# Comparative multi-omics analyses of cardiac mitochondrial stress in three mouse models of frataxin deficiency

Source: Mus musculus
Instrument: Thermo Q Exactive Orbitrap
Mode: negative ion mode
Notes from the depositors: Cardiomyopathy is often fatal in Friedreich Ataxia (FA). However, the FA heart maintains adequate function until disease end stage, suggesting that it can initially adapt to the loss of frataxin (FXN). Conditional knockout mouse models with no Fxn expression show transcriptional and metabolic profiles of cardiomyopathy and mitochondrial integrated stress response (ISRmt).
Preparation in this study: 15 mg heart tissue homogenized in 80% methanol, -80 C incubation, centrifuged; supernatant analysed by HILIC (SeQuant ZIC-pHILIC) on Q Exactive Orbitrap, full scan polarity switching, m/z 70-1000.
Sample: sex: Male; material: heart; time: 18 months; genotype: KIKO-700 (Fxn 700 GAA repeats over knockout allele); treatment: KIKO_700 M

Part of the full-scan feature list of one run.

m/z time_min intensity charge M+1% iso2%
128.030 12.88 3.0e4 - - -
128.031 12.88 2.8e4 - - -
617.029 12.88 2.3e4 - - -
160.025 12.88 2.2e4 - - -
431.036 12.88 2.2e4 - - -
266.968 12.88 2.0e4 - - -
162.077 12.88 2.0e4 - - -
639.010 12.88 1.8e4 - - -
157.062 12.88 1.7e4 - - -
199.001 12.88 1.6e4 - - -
128.018 12.90 1.7e4 - - -
736.987 12.90 1.7e4 - - -
109.008 12.90 1.4e4 - - -
137.987 12.92 5.4e4 - - -
672.912 12.92 4.4e4 - - -
629.134 12.92 4.3e4 - - -
596.917 12.92 2.5e4 - - -
341.025 12.92 2.2e4 - - -
236.903 12.92 2.2e4 - - -
792.869 12.92 2.1e4 - - -
176.046 12.92 2.1e4 - - -
428.846 12.92 1.8e4 - - -
119.039 12.92 1.7e4 - - -
119.976 12.92 1.6e4 - - -
128.072 12.92 1.5e4 - - -
97.029 12.92 1.5e4 - - -
173.118 12.92 1.3e4 - - -
197.895 12.94 9.1e4 - - -
378.981 12.94 6.6e4 - - -
98.967 12.94 3.1e4 - - -
694.894 12.94 3.0e4 - - -
190.026 12.94 2.7e4 - - -
149.988 12.94 2.7e4 - - -
89.002 12.94 2.2e4 - - -
164.994 12.94 1.8e4 - - -
137.967 12.94 1.7e4 - - -
115.023 12.94 1.4e4 - - -
145.014 12.96 1.1e5 - - -
289.033 12.96 9.2e4 - - -
134.000 12.96 8.8e4 - - -
387.010 12.96 5.2e4 - - -
240.018 12.96 4.7e4 - - -
250.003 12.96 4.3e4 - - -
150.001 12.96 3.6e4 - - -
170.997 12.96 3.4e4 - - -
159.103 12.96 2.3e4 - - -
304.991 12.96 2.2e4 - - -
177.048 12.96 1.9e4 - - -
149.036 12.96 1.8e4 - - -
109.008 12.96 1.8e4 - - -
145.041 12.96 1.7e4 - - -
162.056 12.96 1.7e4 - - -
122.976 12.96 1.7e4 - - -
185.045 12.96 1.6e4 - - -
105.038 12.96 1.5e4 - - -
136.891 12.96 1.5e4 - - -
498.940 12.96 1.3e4 - - -
191.046 12.96 1.3e4 - - -
314.019 12.98 5.3e4 - - -
119.031 12.98 1.6e4 - - -
232.902 12.98 1.4e4 - - -
92.034 12.98 1.3e4 - - -
99.028 12.98 1.2e4 - - -
163.025 13.01 8.8e4 - - -
198.918 13.01 7.7e4 - - -
210.008 13.01 5.3e4 - - -
178.884 13.01 4.9e4 - - -
198.893 13.01 2.1e4 - - -
177.034 13.01 2.0e4 - - -
286.003 13.01 1.6e4 - - -
221.984 13.01 1.5e4 - - -
175.051 13.01 1.4e4 - - -
254.913 13.03 1.2e5 - - -
404.053 13.03 2.2e4 - - -
133.041 13.03 1.9e4 - - -
434.851 13.03 1.7e4 - - -
454.838 13.03 1.6e4 - - -
532.842 13.05 7.4e4 - - -
298.931 13.05 4.0e4 - - -
330.870 13.05 2.2e4 - - -
118.030 13.05 1.3e4 - - -
336.887 13.07 8.9e4 - - -
425.081 13.07 4.8e4 - - -
554.823 13.07 3.0e4 - - -
414.858 13.07 2.5e4 - - -
750.775 13.07 1.7e4 - - -
136.991 13.07 1.5e4 - - -
132.039 13.07 1.5e4 - - -
205.072 13.07 1.3e4 - - -
434.864 13.09 9.5e4 - - -
151.999 13.09 3.3e4 - - -
652.800 13.09 2.8e4 - - -
456.846 13.09 2.5e4 - - -
96.987 13.09 2.4e4 - - -
686.122 13.09 2.2e4 - - -
534.817 13.09 2.1e4 - - -
342.557 13.09 2.0e4 - - -
110.001 13.09 1.7e4 - - -
114.030 13.09 1.6e4 - - -
216.088 13.09 1.6e4 - - -
